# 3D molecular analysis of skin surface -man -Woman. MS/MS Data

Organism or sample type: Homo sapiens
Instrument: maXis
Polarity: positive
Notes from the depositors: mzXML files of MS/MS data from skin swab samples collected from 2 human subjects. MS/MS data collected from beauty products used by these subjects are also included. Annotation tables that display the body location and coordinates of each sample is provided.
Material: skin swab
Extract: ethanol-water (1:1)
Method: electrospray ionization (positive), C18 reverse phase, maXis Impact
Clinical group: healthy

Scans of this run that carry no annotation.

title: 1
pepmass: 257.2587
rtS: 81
       m/z  Intensity
   239.146        999
   202.122        652
   235.040        612
   131.071        479
   204.081        449
   219.217        428
   218.066        408
   103.080        398
   221.015        398
   116.993        387
   195.094        387
   215.208        387
   107.091        377
   223.052        367
   109.100        347
   120.958        347
   137.059        347
   139.114        336
   237.224        235
$$$$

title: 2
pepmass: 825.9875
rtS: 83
       m/z  Intensity
   694.493        999
   710.453        859
   751.434        859
   512.775        788
   727.432        788
   335.209        771
   291.081        718
   576.774        718
   747.408        701
   766.973        701
   703.131        631
   763.170        613
   640.939        596
   822.988        543
   751.882        526
   808.122        508
   466.784        473
   402.870        456
   781.920        315
$$$$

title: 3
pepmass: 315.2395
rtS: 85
       m/z  Intensity
   221.036        999
   313.085        575
   142.045        565
   229.026        528
   239.055        500
   313.219        462
   194.000        443
   313.167        443
   313.147        414
   164.919        405
   222.034        396
   227.017        377
   118.091        367
   298.189        367
   131.001        349
   225.027        330
   313.264        330
   194.994        301
   223.046        283
   285.284        217
   254.031        179
   271.191        141
   272.234        141
$$$$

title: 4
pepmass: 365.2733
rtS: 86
       m/z  Intensity
   160.137        999
   232.153        874
   324.042        704
   233.156        556
   138.128        534
   131.070        522
   100.074        500
   151.004        488
   161.138        488
   347.262        477
   290.162        465
   334.019        465
   326.651        420
   145.860        397
    98.048        386
   257.028        375
   142.125        341
   332.340        341
   251.094        329
   276.980        329
   232.069        295
   236.985        250
   237.123        238
   192.065        204
   265.750         57
$$$$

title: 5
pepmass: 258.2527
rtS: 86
       m/z  Intensity
   256.257        999
   163.150        746
   132.104        706
   195.108        706
   131.105        639
   195.150        612
   181.115        586
   258.250        559
   131.005        546
   133.017        546
   240.149        546
   130.054        519
   104.136        493
   223.052        479
   133.973        466
   154.084        466
   229.117        466
   239.151        466
   237.994        453
    95.130        439
   256.120        439
   166.975        426
   216.837        360
   242.881        346
   256.282        226
   256.712        226
   242.116        133
$$$$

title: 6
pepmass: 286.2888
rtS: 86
       m/z  Intensity
   243.235        999
   156.109        909
   244.970        909
   286.288        874
   152.982        856
    99.081        838
   102.053        838
   192.975        820
   238.046        820
   194.000        802
   211.016        802
   239.016        802
   211.835        785
   217.890        767
   229.129        767
   121.100        731
   250.152        731
   103.076        713
   271.188        713
   180.002        695
   242.069        660
   223.007        624
   271.211        624
   195.005        606
   214.269        588
   227.226        571
   196.026        553
   174.802        481
$$$$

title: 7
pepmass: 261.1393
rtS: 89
       m/z  Intensity
   244.110        999
   243.145        690
   130.125        587
   128.985        504
   198.115        494
   160.954        484
   170.028        484
   145.073        474
   191.051        474
   258.251        453
   259.256        453
   130.048        443
   259.167        443
    99.879        412
   150.052        402
   112.989        381
   245.119        371
   165.165        340
   218.931        340
   183.094        329
   259.067        329
   156.064        299
   128.072        154
   244.935        144
   219.111         93
$$$$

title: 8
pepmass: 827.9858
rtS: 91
       m/z  Intensity
   825.968        999
   756.932        582
   376.206        516
   502.575        472
   615.296        472
   770.904        461
   723.995        450
   525.954        428
   693.445        428
   825.605        428
   712.460        417
   826.343        373
   289.058        351
   716.875        329
   550.112        318
   737.762        307
   628.650        296
   751.833        296
   709.637        274
   362.856        263
   709.759        263
   554.972        252
   672.901        252
   714.144        241
   767.194        230
   745.875        220
   693.938        187
   714.868        176
$$$$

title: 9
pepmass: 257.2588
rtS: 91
       m/z  Intensity
   239.146        999
   240.151        572
    95.089        408
   171.044        342
   142.971        335
   195.105        329
   199.997        309
   133.085        296
   211.036        276
   166.079        270
   237.208        250
   195.055        243
   221.089        243
   223.132        243
   107.083        237
   137.171        237
   215.009        237
   123.079        217
   198.186        204
   181.922        197
    97.065        177
   136.122        164
    97.122        158
   210.834        131
   187.163        125
   239.282         99
   237.251         53
$$$$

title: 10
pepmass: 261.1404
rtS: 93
       m/z  Intensity
   132.101        999
   223.049        659
   130.093        604
   244.115        560
   198.115        538
   233.822        538
   112.029        439
   152.927        417
   196.944        384
   243.129        384
   215.097        340
   225.182        132
$$$$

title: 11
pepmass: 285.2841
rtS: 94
       m/z  Intensity
   139.106        999
    95.086        862
   112.028        762
   229.096        762
    96.051        724
   187.169        675
   135.117        662
   283.201        650
   261.121        637
   111.083        624
   125.099        624
   244.238        612
   131.008        600
   186.100        600
   195.066        600
   283.171        600
   191.008        587
   199.173        587
   215.199        587
   146.989        575
   164.978        575
   237.224        575
   171.115        562
   156.074        550
   177.006        550
   201.187        550
   227.199        550
   240.043        550
$$$$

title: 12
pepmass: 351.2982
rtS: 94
       m/z  Intensity
   218.177        999
   179.072        757
   160.133        578
   235.111        421
   272.080        421
   259.071        398
   272.011        383
   219.185        367
   222.117        359
   161.141        351
   259.032        351
   256.967        320
   243.148        312
   336.033        304
   349.184        297
   173.130        289
   298.024        289
   212.154        265
   260.074        265
   334.859        265
   291.102        250
   247.149        242
   244.139        234
   305.254        226
   268.042        187
   290.084        187
   113.032        180
   166.035        172
$$$$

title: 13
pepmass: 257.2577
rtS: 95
       m/z  Intensity
   239.151        999
   207.226        679
   154.022        653
   216.029        639
   154.084        626
   186.032        613
    97.101        586
   131.000        573
    77.871        546
   133.088        506
   217.016        480
   237.052        466
   229.168        440
   159.019        373
   181.152        160
$$$$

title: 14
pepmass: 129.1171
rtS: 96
       m/z  Intensity
   113.962        999
   110.033        978
   127.036        319
$$$$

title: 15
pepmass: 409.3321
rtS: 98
       m/z  Intensity
   218.169        999
   276.215        980
   246.077        922
   348.007        903
   245.048        788
   160.132        749
   213.076        749
   349.981        749
   407.733        730
   406.801        711
   407.689        519
   279.236        288
   349.159        250
   279.180        135
   351.927         96
$$$$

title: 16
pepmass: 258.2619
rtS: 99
       m/z  Intensity
   223.108        999
   175.039        963
   204.016        945
   211.204        928
   219.208        856
   225.156        803
   239.153        803
   163.077        785
   223.162        767
   134.086        749
   133.090        731
   198.110        714
   211.053        714
   177.106        696
   177.915        606
   177.846        553
    76.896        464
   147.112        446
   160.949        446
   178.127        303
   240.149        285
   123.114        268
   121.026        250
   196.107        232
$$$$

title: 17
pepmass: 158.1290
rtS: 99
       m/z  Intensity
   112.028        999
   141.089        555
   126.037        340
    95.012        327
   114.025        327
   158.129        307
   141.960        287
   139.051        261
    98.976        242
   140.892        137
   125.085         85
$$$$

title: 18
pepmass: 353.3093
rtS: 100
       m/z  Intensity
   351.285        999
   160.137        425
   278.044        416
   137.098        400
   142.120        400
   218.177        400
   234.882        391
   291.098        366
   149.962        341
   211.091        341
   166.972        308
   279.073        291
   353.304        283
   251.153        266
   351.129        266
   323.118        216
   138.980         83
   337.910         83
   350.993         42
$$$$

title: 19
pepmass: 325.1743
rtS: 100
       m/z  Intensity
   285.279        999
   286.276        717
   303.297        317
   323.111        292
   263.064        282
   217.036        267
   212.014        252
   265.140        247
    95.084        223
    87.890        213
   267.270        213
   219.017        208
   307.149        193
   323.147        183
   277.109        178
   304.316        178
   144.888        173
   248.974        173
   238.006        168
   164.986        163
   287.281        163
   123.128        139
   253.116        139
   285.229        134
$$$$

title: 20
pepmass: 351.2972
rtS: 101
       m/z  Intensity
   218.175        999
   160.133        764
   161.060        419
   291.224        389
   223.043        367
   239.232        360
   220.113        353
   205.006        330
   259.997        330
   120.082        323
   143.979        323
   114.050        316
   349.191        309
   171.107        294
   293.238        294
   225.039        287
    81.899        279
   229.066        257
   293.110        257
   332.910        220
   195.083        162
   289.000        162
   264.994        154
   293.166        125
   221.237         88
   179.063         73
   339.228         44
$$$$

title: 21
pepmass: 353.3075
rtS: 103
       m/z  Intensity
   351.284        999
   353.304        666
   268.090        333
   317.732        296
   160.127        290
   284.931        284
   136.075        265
   149.020        265
   194.999        265
   334.295        265
   120.071        259
   212.159        259
   135.044        253
   218.175        253
   253.011        253
   351.226        234
   219.176        228
   260.957        228
   188.071        210
   263.012        210
   327.094        173
   261.060        166
   266.038        148
   255.967        142
   220.172        130
   134.998        111
$$$$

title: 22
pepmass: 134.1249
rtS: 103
       m/z  Intensity
   112.029        999
   113.032        221
   113.000        195
   121.087        165
   132.100        157
   103.028        153
   131.001        153
   120.064        150
   102.949        131
   114.105        116
$$$$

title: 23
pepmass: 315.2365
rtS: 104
       m/z  Intensity
   224.117        999
   199.156        964
   223.037        929
   173.125        859
   263.768        806
   153.065        771
   228.034        771
   225.027        754
   149.008        719
   285.274        719
   188.076        701
   227.088        666
   225.152        648
   193.776        578
   201.054        578
   239.036        526
   222.031        508
   253.154        508
   227.022        473
   221.036        456
   281.095        403
   183.889        298
   297.296        210
   221.219        193
$$$$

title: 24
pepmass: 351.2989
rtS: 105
       m/z  Intensity
   141.981        999
   218.170        962
   305.091        943
   349.174        925
   144.115        888
   221.095        888
   217.104        869
   179.071        851
   195.088        851
   160.132        833
   310.012        833
   239.103        814
   295.077        814
    97.101        740
   247.145        740
   120.082        703
   219.173        703
   142.125        684
   242.029        684
   141.109        648
   291.085        573
   194.012        536
   130.104        518
   331.264        462
   196.894        296
$$$$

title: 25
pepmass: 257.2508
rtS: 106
       m/z  Intensity
   239.150        999
   257.248        936
   195.119        531
   214.161        417
   239.079        342
    89.060        297
   113.965        291
   161.031        291
    96.942        274
   240.149        263
   255.124        257
   126.100        251
   231.188        251
   165.019        240
   183.096        240
   255.254        234
   195.100        217
   133.086        211
   215.202        211
   197.064        200
   199.095        200
   239.217        171
   190.876        154
   215.009        148
   149.173        143
   207.132        120
   219.002        103
   248.104         80
$$$$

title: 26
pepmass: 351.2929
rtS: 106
       m/z  Intensity
   218.173        999
   349.182        564
   160.132        389
   131.002        358
   153.916        358
   127.040        351
   327.799        336
   122.973        305
   148.974        305
   209.141        305
   104.053        297
   293.115        290
   176.022        275
   314.153        267
   311.351        259
   115.055        252
   180.069        252
   333.259        236
   280.022        160
   291.088        160
   273.997         99
$$$$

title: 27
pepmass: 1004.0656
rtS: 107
       m/z  Intensity
   943.987        999
   468.173        190
   740.986        178
   861.476        178
   371.070        166
   666.509        162
   825.118        162
   509.814        146
   945.010        138
   845.981        126
   945.989        126
   805.357        118
   658.478        115
   383.123        111
   681.413        103
   944.276        103
   933.246         99
   680.795         91
   922.003         91
   391.004         75
   573.891         63
   787.393         63
   782.590         55
   874.839         47
   944.844         36
$$$$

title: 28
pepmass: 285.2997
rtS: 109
       m/z  Intensity
   283.154        999
   192.979        771
   239.022        749
   239.143        706
   112.850        673
   197.125        630
   135.116        543
   189.076        532
   191.977        521
   125.069        510
   276.185        510
   116.971        500
   190.994        489
   194.000        489
   225.015        489
   128.985        478
   209.080        467
   223.089        467
   167.139        423
   178.967        423
   173.153        413
   178.991        413
   209.135        413
   246.942        380
    99.085        369
   207.217        369
   251.125        326
   238.058        315
$$$$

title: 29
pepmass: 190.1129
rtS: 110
       m/z  Intensity
   144.102        999
   174.150        741
   105.963        491
   173.078        459
   112.025        346
   126.946        314
   149.047        282
$$$$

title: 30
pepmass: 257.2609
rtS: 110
       m/z  Intensity
   239.149        999
   167.997        243
   195.124        229
   211.048        229
   211.134        229
   126.028        225
   150.970        220
   194.050        220
   255.209        211
   139.105        206
   253.160        206
   163.033        197
   219.214        192
   255.146        192
   195.066        183
   182.098        179
   241.154        179
   220.217        170
   171.117        165
   197.078        160
   223.046        160
   229.017        156
   240.157        156
   254.044        156
   149.129        151
   196.991        147
   136.958        137
   239.248         96
$$$$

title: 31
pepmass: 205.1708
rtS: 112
       m/z  Intensity
   138.122        999
   142.123        958
   167.143        860
   111.105        830
   112.026        630
   129.113        487
   169.094        292
   100.992        277
   134.940        277
   189.052        277
   157.047        271
   120.110        266
   158.139        266
   170.062        256
   146.059        246
   147.040        246
   199.172        241
    91.087        230
   115.036        230
   200.177        225
   144.990        220
   159.104        220
   135.943        210
   163.026        210
   133.008        200
   181.184        200
   158.041        195
   166.127        195
$$$$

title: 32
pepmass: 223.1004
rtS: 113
       m/z  Intensity
   221.074        999
   177.061        809
   181.983        809
   134.093        745
   189.011        745
   151.986        729
   115.848        713
   152.984        713
   195.108        713
   205.023        697
   207.100        682
   182.992        666
   194.117        650
   117.089        634
   183.983        618
   110.068        539
   177.008        507
   221.189        380
   116.004        159
$$$$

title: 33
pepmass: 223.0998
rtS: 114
       m/z  Intensity
   119.836        999
    88.034        827
   102.951        827
   176.075        810
   195.024        741
   117.915        655
   184.994        637
   161.098        620
   163.071        568
   207.034        568
   180.975        551
   124.972        534
   141.954        482
   144.080        396
   182.978        396
   221.080        396
   179.106        310
   189.008        276
   201.977        207
$$$$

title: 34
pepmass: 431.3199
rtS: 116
       m/z  Intensity
   415.251        999
   349.193        626
   407.251        604
   188.868        571
   374.713        549
   171.096        538
   228.139        527
   177.113        505
   265.163        494
   416.265        483
   313.169        428
   371.082        428
   373.134        406
   343.095        395
   206.868        384
   369.109        384
   337.018        373
   124.024        362
   411.241        362
   429.164        362
   215.027        351
   239.177        351
   209.121        340
   393.211        340
   237.025        329
   356.046        329
   371.197        230
   214.100        176
$$$$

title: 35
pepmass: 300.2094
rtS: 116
       m/z  Intensity
   283.176        999
   112.029        621
   137.061        445
   298.186        323
   213.065        311
   257.245        292
   281.250        292
   257.277        280
   271.195        274
   282.715        262
    85.019        256
   239.235        256
   241.243        244
   111.119        231
   163.079        231
   209.124        231
   284.012        225
   174.976        219
   209.061        219
   252.075        213
   298.210        207
   160.021        201
   247.130        195
   123.024        183
   241.073        177
   258.247        171
   199.204        165
   281.058        140
$$$$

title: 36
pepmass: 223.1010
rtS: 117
       m/z  Intensity
   221.077        999
   200.986        841
   182.983        635
   170.979        579
   187.024        514
   177.008        495
   137.959        467
   171.125        467
   100.956        458
   180.007        458
   207.066        458
   127.986        439
   158.024        439
   160.964        420
   165.994        420
   184.967        420
   147.023        411
   196.168        411
   141.961        402
   155.987        346
   197.095        346
   208.040        318
   191.029        308
   134.989        290
   187.051        280
   180.975        252
   159.973        233
   204.084        215
$$$$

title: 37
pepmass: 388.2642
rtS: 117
       m/z  Intensity
   371.228        999
   362.734        294
   314.315        242
   179.066        237
   376.719        237
   340.109        226
   328.196        221
   329.112        221
   360.241        221
   271.123        216
   327.202        216
   150.059        210
   269.980        205
   300.896        205
   386.116        205
   160.135        200
   251.172        189
   297.214        189
   239.094        179
   330.192        179
   369.198        179
   386.069        179
   139.034        174
   319.028        174
   276.136        163
   344.013        163
   223.085        147
   325.092        142
$$$$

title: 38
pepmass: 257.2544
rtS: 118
       m/z  Intensity
   205.114        999
   137.847        948
   224.177        948
   139.038        931
   181.053        914
   197.127        914
   195.099        796
   141.060        728
   187.046        711
   125.058        694
   167.039        694
   175.086        694
   225.110        694
   182.093        677
   239.152        677
   171.117        660
   198.932        660
   185.048        643
   199.047        643
   211.042        610
   228.972        610
   188.174        593
   196.090        576
   255.235        576
   194.994        559
   223.046        559
   255.119        559
   219.211        542
$$$$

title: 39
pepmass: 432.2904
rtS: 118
       m/z  Intensity
   415.257        999
   432.285        709
   427.458        419
   373.132        403
   350.171        395
   139.041        379
   314.950        371
   167.070        363
   271.162        346
   430.250        346
   306.218        338
   312.050        338
   300.144        322
   143.042        306
   239.131        306
   298.127        306
   371.216        306
   417.271        298
   177.989        274
   224.284        274
   228.142        274
   343.098        274
   223.156        258
   275.148        258
   389.239        234
   412.395        234
   369.114        210
   414.390        201
$$$$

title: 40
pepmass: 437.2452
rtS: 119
       m/z  Intensity
   398.703        999
   291.159        916
   136.077        866
   378.091        849
   390.917        849
   239.088        799
   213.001        783
   383.076        783
   223.086        733
   225.060        733
   420.399        733
   343.007        699
   344.117        683
   347.173        683
   381.154        683
   434.884        683
   228.031        666
   310.155        666
   343.132        649
   435.237        649
   132.103        633
   255.938        616
   207.908        599
   317.105        599
   393.400        599
   144.173        533
   188.071        533
   350.160        533
$$$$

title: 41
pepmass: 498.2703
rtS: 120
       m/z  Intensity
   297.125        999
   437.527        763
   185.100        735
   285.177        721
    98.058        694
   431.074        694
   319.099        680
   110.066        666
   130.050        652
   194.059        652
   227.091        652
   479.178        624
   495.746        624
   133.051        610
   359.067        610
   383.080        610
   283.097        597
   185.082        583
   140.123        569
   210.782        569
   280.048        569
   327.108        569
   405.089        569
   496.233        569
   216.143        555
   249.067        555
   369.975        555
   498.275        555
$$$$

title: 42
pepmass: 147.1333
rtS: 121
       m/z  Intensity
   129.114        999
   120.107        457
   132.011        318
    91.088        262
    97.081        237
   138.121        224
   121.030        207
   141.138        182
   145.113        182
   113.967        178
   124.110        174
   115.046        169
   145.082        161
    96.078        148
   142.139         68
    88.062         42
   130.023         34
$$$$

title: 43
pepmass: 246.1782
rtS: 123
       m/z  Intensity
   193.092        999
   102.093        933
   211.001        933
   187.109        901
   123.079        851
   132.089        819
   134.118        802
   182.980        802
   171.122        786
   191.139        704
   228.157        687
   209.060        671
   154.982        622
   195.814        622
   107.058        606
   244.176        573
   146.827        557
   150.980        557
   201.130        540
   226.788        540
   244.052        491
   244.126        475
   208.138        459
   186.211        426
   158.963        344
   215.915        278
$$$$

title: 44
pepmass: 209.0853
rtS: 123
       m/z  Intensity
   125.984        999
   128.051        893
   159.956        833
   180.069        833
   149.093        712
   156.029        696
   131.109        666
   186.122        651
   144.960        620
    76.950        590
   105.013        575
   104.911        560
   189.994        515
   204.081        484
   200.946         91
$$$$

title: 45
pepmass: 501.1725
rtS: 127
       m/z  Intensity
   212.087        999
   137.061        695
   456.140        645
   285.116        594
   343.116        594
   498.355        582
   441.307        569
   482.206        569
   192.117        557
   235.022        557
   404.173        557
   295.060        544
   214.071        531
   167.047        519
   443.286        506
   209.032        493
   257.082        493
   326.975        493
   460.789        493
   467.154        493
   283.044        480
   283.110        480
   377.202        480
   467.124        480
   211.140        468
   299.149        468
   313.162        455
   340.010        443
$$$$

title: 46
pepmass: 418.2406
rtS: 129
       m/z  Intensity
   415.254        999
   343.200        920
   107.054        825
   175.102        825
   219.096        793
   412.209        793
   415.128        793
   288.145        761
   416.218        761
   245.172        745
   167.070        729
   245.091        729
   344.179        714
   132.102        698
   303.127        698
   134.118        682
   235.022        682
   173.133        666
   309.175        666
   209.112        650
   211.085        650
   126.053        634
   202.133        634
   225.113        634
   416.284        634
   194.092        618
   221.080        618
   222.128        618
$$$$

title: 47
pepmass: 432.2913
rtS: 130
       m/z  Intensity
   415.255        999
   133.088        758
   416.262        436
   343.120        356
   192.109        339
   177.114        321
   398.087        321
   257.146        293
   159.092        287
   265.176        281
   210.109        276
   323.193        270
   344.113        270
   272.175        258
   385.112        258
   243.126        247
   116.073        241
   200.160        241
   417.266        235
   370.358        230
   373.126        230
   161.085        224
   230.148        224
   133.072        218
   160.130        218
   326.191        218
   160.982        207
   214.980        207
$$$$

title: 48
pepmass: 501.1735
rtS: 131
       m/z  Intensity
   229.141        999
   368.132        999
   496.526        923
   256.250        908
   447.246        817
   210.089        802
   424.198        787
   199.080        757
   363.113        742
   456.237        742
   431.223        712
   409.185        696
   435.785        696
   441.302        696
   481.202        696
   120.082        681
   122.044        666
   277.106        666
   479.653        666
   267.052        651
   415.099        651
   499.261        651
   229.066        636
   234.092        636
   283.150        636
   341.038        636
   397.131        636
   370.212        621
$$$$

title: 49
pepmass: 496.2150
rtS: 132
       m/z  Intensity
   185.081        999
   127.040        575
   299.111        534
   347.139        453
   153.056        430
   219.081        343
   489.826        331
   138.030        320
   167.068        296
   263.090        290
   491.541        290
   131.000        285
   137.063        285
   154.957        285
   125.061        279
   170.061        273
   493.316        273
   145.061        267
   186.092        267
   348.150        267
   154.062        261
   281.105        261
   317.112        261
   367.197        261
   263.154        256
   121.089        250
   345.199        244
   494.174        244
$$$$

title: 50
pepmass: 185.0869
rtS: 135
       m/z  Intensity
   153.058        999
   159.966        413
   170.061        398
   109.972        391
   142.961        376
   168.090        355
   123.019        347
   123.075        347
   155.105        326
   123.044        318
    97.963        311
   110.041        304
   137.098        304
   154.059        304
   125.061        297
   127.036        282
   156.990        268
   157.137        268
   157.062        246
   167.098        246
   183.096        239
   102.985        224
   141.957        224
   151.070        210
   140.057        174
   101.084        145
$$$$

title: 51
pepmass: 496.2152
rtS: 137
       m/z  Intensity
   185.082        999
   153.056        333
   281.103        296
   317.121        290
   209.079        237
   133.045        216
   125.059        195
   420.260        168
   474.169        168
   227.091        165
   237.000        163
   170.058        155
   407.448        155
   404.221        149
   167.068        146
   295.121        139
   181.085        133
   186.100        133
   348.137        125
   463.158        125
   186.079        123
   202.889        123
   241.070        123
   449.550        123
   493.161        123
   131.084        120
   153.011        120
   237.122        120
$$$$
